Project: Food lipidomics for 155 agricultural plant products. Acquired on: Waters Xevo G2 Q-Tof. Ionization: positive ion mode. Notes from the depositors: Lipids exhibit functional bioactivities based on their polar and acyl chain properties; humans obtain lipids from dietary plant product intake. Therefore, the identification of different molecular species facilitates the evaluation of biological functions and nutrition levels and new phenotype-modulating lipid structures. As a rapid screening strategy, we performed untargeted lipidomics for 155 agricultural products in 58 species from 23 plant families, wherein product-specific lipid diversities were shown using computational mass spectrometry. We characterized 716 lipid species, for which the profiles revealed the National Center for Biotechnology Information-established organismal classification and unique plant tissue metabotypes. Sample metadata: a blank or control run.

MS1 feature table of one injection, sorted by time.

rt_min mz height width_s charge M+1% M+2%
3.42 856.667 1.7e2 6 - - -
3.44 155.972 2.3e2 4 - - -
3.44 492.362 2.2e2 4 - - -
3.44 197.002 2.2e2 7 - - -
3.44 458.277 1.6e2 5 - - -
3.45 182.984 5.0e2 5 - - -
3.46 327.254 2.0e2 2 - - -
3.47 149.934 3.0e2 4 - - -
3.48 425.322 1.7e2 11 - - -
3.49 843.626 3.9e2 3 - - -
3.49 459.270 1.9e2 7 - - -
3.49 231.162 2.6e2 3 - - -
3.49 436.337 1.2e2 4 - - -
3.50 479.389 5.1e2 4 - - -
3.50 458.279 3.8e2 3 - - -
3.50 147.934 2.7e2 8 - - -
3.51 399.343 3.5e2 7 - - -
3.51 425.331 2.4e2 3 - - -
3.51 688.509 1.7e2 3 - - -
3.52 506.395 4.2e2 8 - - -
3.52 196.998 1.9e2 8 - - -
3.52 716.513 1.5e2 5 - - -
3.53 210.085 2.5e2 4 - - -
3.54 258.121 2.7e2 3 - - -
3.55 433.328 2.7e2 5 - - -
3.58 280.164 1.5e2 4 - - -
3.60 183.101 3.0e2 2 - - -
3.61 413.268 3.1e2 4 - - -
3.61 199.167 2.2e2 5 - - -
3.61 690.527 2.0e2 2 - - -
3.61 427.368 1.8e2 3 - - -
3.61 207.166 1.8e2 4 - - -
3.61 207.156 2.2e2 3 - - -
3.61 150.025 2.0e2 1 - - -
3.61 275.164 4.7e2 2 - - -
3.61 169.131 2.3e2 2 - - -
3.61 465.376 1.3e2 3 - - -
3.62 335.230 3.7e2 1 - - -
3.62 449.332 1.9e2 3 - - -
3.62 196.995 1.8e2 3 - - -
3.62 255.160 1.3e2 5 - - -
3.63 566.385 2.4e2 5 - - -
3.63 399.349 2.0e2 4 - - -
3.63 371.309 2.0e2 2 - - -
3.64 279.094 1.3e2 4 - - -
3.64 258.116 2.3e2 2 - - -
3.64 688.485 1.9e2 2 - - -
3.64 182.987 2.5e2 6 - - -
3.64 144.982 1.5e2 3 - - -
3.65 690.500 3.2e2 2 - - -
3.65 129.101 2.0e2 2 - - -
3.65 420.328 4.6e2 2 - - -
3.65 155.971 4.2e2 2 - - -
3.66 339.345 3.9e2 7 - - -
3.66 155.979 1.6e2 2 - - -
3.66 393.288 1.6e2 2 - - -
3.66 205.086 1.3e2 2 - - -
3.67 129.106 1.9e2 2 - - -
3.67 433.332 4.0e2 1 - - -
3.67 139.050 3.3e2 2 - - -
3.67 414.263 1.2e2 3 - - -
3.67 209.079 3.0e2 3 - - -
3.67 321.311 1.7e2 2 - - -
3.68 167.039 3.3e2 1 - - -
3.68 301.223 1.8e2 2 - - -
3.68 392.295 4.0e2 2 - - -
3.68 413.265 3.6e2 2 - - -
3.68 144.986 1.5e2 3 - - -
3.69 171.148 4.7e2 1 - - -
3.69 153.127 2.0e2 2 - - -
3.69 419.333 5.1e2 2 - - -
3.69 714.491 2.2e2 2 - - -
3.69 129.099 1.6e2 1 - - -
3.69 183.104 1.3e2 3 - - -
3.70 481.148 1.4e2 2 - - -
3.70 566.388 3.0e2 3 - - -
3.70 690.491 2.3e2 2 - - -
3.71 198.160 1.4e2 3 - - -
3.71 163.134 1.3e2 2 - - -
3.73 185.118 2.6e2 3 - - -
3.73 251.124 1.7e2 2 - - -
3.73 371.109 1.6e2 3 - - -
3.73 265.144 1.5e2 3 - - -
3.73 182.987 1.2e2 4 - - -
3.74 366.382 4.3e2 1 - - -
3.74 156.114 2.2e2 1 - - -
3.74 447.346 2.2e2 2 - - -
3.75 199.006 1.8e2 1 - - -
3.75 271.274 1.2e2 3 - - -
3.75 199.099 1.6e2 2 - - -
3.76 129.102 3.3e2 3 - - -
3.76 714.486 2.0e2 3 - - -
3.76 217.110 2.0e2 3 - - -
3.76 797.505 1.4e2 3 - - -
3.77 196.996 1.6e2 4 - - -
3.78 279.158 5.4e2 3 - - -
3.78 444.407 4.4e2 3 - - -
3.78 429.377 2.6e2 3 - - -
3.78 183.099 1.7e2 2 - - -
3.78 139.045 3.7e2 1 - - -
